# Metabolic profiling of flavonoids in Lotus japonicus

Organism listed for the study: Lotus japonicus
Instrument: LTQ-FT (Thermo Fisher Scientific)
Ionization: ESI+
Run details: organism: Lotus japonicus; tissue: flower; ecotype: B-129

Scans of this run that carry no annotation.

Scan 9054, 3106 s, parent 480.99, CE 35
457.61 [0.14] 456.87 [0.05] 441.02 [0.16] 440.04 [1.00] 439.03 [0.17]

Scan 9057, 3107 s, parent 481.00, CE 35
457.39 [0.18] 441.06 [0.16] 440.04 [1.00] 439.16 [0.16]

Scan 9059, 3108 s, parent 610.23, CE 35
578.25 [0.10] 577.28 [0.30] 449.25 [0.24] 448.20 [1.00] 436.22 [0.16] 398.26 [0.27] 397.23 [1.00] 368.16 [0.09] 365.25 [0.11] 195.08 [0.15]

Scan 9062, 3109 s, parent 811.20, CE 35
801.73 [0.06] 793.15 [0.07] 788.51 [0.11] 787.85 [0.08] 737.41 [0.14] 736.63 [1.00] 723.07 [0.07] 680.60 [0.30] 679.83 [0.23] 666.06 [0.11]

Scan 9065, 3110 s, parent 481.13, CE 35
457.28 [0.18] 440.96 [0.16] 440.02 [1.00] 439.09 [0.12]

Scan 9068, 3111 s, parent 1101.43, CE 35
1043.34 [0.47] 972.80 [0.13] 892.53 [0.11] 873.31 [0.20] 843.21 [0.17] 666.43 [0.12] 665.37 [1.00] 648.53 [0.13] 632.40 [0.17] 486.13 [0.13]

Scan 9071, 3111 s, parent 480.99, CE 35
457.49 [0.15] 456.58 [0.04] 441.07 [0.15] 439.96 [1.00] 438.98 [0.13] 437.97 [0.05]

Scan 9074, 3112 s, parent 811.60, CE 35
801.83 [0.16] 789.18 [0.07] 788.08 [0.13] 737.59 [0.22] 736.59 [1.00] 722.77 [0.12] 681.04 [0.09] 680.07 [0.42] 665.89 [0.10] 438.05 [0.06]

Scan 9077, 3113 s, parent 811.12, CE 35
801.78 [0.06] 793.57 [0.07] 788.51 [0.11] 787.84 [0.08] 737.58 [0.14] 736.62 [1.00] 722.76 [0.13] 680.53 [0.27] 679.83 [0.23] 666.06 [0.08]

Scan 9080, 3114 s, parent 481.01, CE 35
457.52 [0.16] 456.70 [0.04] 455.61 [0.09] 441.00 [0.09] 440.12 [1.00] 439.37 [0.23] 438.21 [0.72]

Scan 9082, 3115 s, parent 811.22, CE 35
801.74 [0.11] 788.10 [0.21] 737.10 [1.00] 736.28 [0.64] 722.68 [0.16] 681.05 [0.15] 680.02 [0.58] 666.48 [0.09] 665.75 [0.10] 438.02 [0.08]

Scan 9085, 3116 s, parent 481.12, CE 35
457.67 [0.12] 456.91 [0.08] 440.94 [0.18] 440.00 [1.00] 438.97 [0.11]

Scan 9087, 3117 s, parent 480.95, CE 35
457.63 [0.12] 456.92 [0.06] 455.54 [0.03] 440.98 [0.14] 440.01 [1.00] 438.98 [0.12] 438.01 [0.16]

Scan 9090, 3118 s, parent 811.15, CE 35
801.62 [0.07] 789.09 [0.06] 787.98 [0.12] 737.47 [0.12] 736.62 [1.00] 727.82 [0.06] 722.68 [0.07] 680.59 [0.24] 679.78 [0.27] 666.21 [0.10]

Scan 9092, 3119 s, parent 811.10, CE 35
801.79 [0.07] 793.14 [0.07] 788.07 [0.17] 737.43 [0.21] 736.58 [1.00] 722.55 [0.08] 681.03 [0.12] 680.07 [0.39] 666.13 [0.11] 438.00 [0.07]

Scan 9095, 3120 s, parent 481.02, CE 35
457.36 [0.18] 441.06 [0.17] 440.04 [1.00] 439.07 [0.12] 438.05 [0.10]

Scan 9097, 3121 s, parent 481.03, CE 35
457.52 [0.16] 440.97 [0.18] 440.02 [1.00] 439.21 [0.19]

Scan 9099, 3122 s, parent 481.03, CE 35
457.55 [0.16] 456.71 [0.05] 441.02 [0.16] 439.98 [1.00] 439.22 [0.19] 438.16 [0.04]

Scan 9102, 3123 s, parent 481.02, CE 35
457.58 [0.13] 456.80 [0.04] 441.07 [0.15] 439.99 [1.00] 439.00 [0.10]

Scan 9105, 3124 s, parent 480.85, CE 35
457.44 [0.20] 455.69 [0.09] 440.99 [0.16] 440.00 [1.00] 439.20 [0.19] 438.04 [0.69]

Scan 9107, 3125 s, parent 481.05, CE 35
457.34 [0.18] 455.57 [0.03] 440.99 [0.15] 440.02 [1.00] 439.23 [0.17] 438.05 [0.21]

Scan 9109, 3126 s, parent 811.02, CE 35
793.30 [0.07] 788.58 [0.11] 787.86 [0.09] 737.53 [0.21] 736.57 [1.00] 722.96 [0.08] 681.52 [0.05] 680.51 [0.24] 679.81 [0.26] 666.15 [0.08]

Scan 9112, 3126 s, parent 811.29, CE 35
793.16 [0.11] 788.61 [0.18] 787.90 [0.18] 737.04 [0.93] 736.39 [1.00] 722.71 [0.19] 680.60 [0.44] 679.94 [0.44] 666.16 [0.20] 438.08 [0.10]

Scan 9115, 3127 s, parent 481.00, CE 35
457.58 [0.14] 456.80 [0.04] 455.64 [0.08] 441.04 [0.14] 440.07 [1.00] 439.34 [0.21] 438.08 [0.59]

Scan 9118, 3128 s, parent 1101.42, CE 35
1084.61 [0.06] 1083.60 [0.23] 1043.41 [0.35] 892.45 [0.13] 666.37 [0.10] 665.30 [1.00] 647.33 [0.22] 607.33 [0.10] 486.33 [0.09] 485.31 [0.12]

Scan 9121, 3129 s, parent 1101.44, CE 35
1084.54 [0.08] 1083.51 [0.25] 1043.42 [0.37] 892.36 [0.13] 666.24 [0.17] 665.25 [1.00] 647.29 [0.20] 607.25 [0.09] 486.18 [0.09] 485.27 [0.14]

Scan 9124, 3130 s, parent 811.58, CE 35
801.75 [0.08] 788.97 [0.06] 788.09 [0.13] 737.50 [0.18] 736.61 [1.00] 722.59 [0.08] 681.07 [0.07] 680.10 [0.43] 666.06 [0.09] 438.01 [0.06]

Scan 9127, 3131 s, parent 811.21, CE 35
801.75 [0.12] 788.19 [0.25] 738.06 [0.15] 737.03 [0.83] 736.34 [1.00] 722.56 [0.15] 681.06 [0.18] 680.03 [0.69] 666.02 [0.14] 438.05 [0.12]

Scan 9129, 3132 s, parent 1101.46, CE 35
1084.58 [0.10] 1083.58 [0.19] 1044.58 [0.12] 1043.40 [0.38] 892.43 [0.13] 666.39 [0.30] 665.28 [1.00] 647.31 [0.23] 607.27 [0.10] 485.31 [0.12]

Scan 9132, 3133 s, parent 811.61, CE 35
801.79 [0.13] 793.20 [0.09] 788.10 [0.28] 737.12 [1.00] 736.39 [0.82] 722.69 [0.15] 680.61 [0.40] 679.88 [0.38] 666.27 [0.20] 438.07 [0.09]
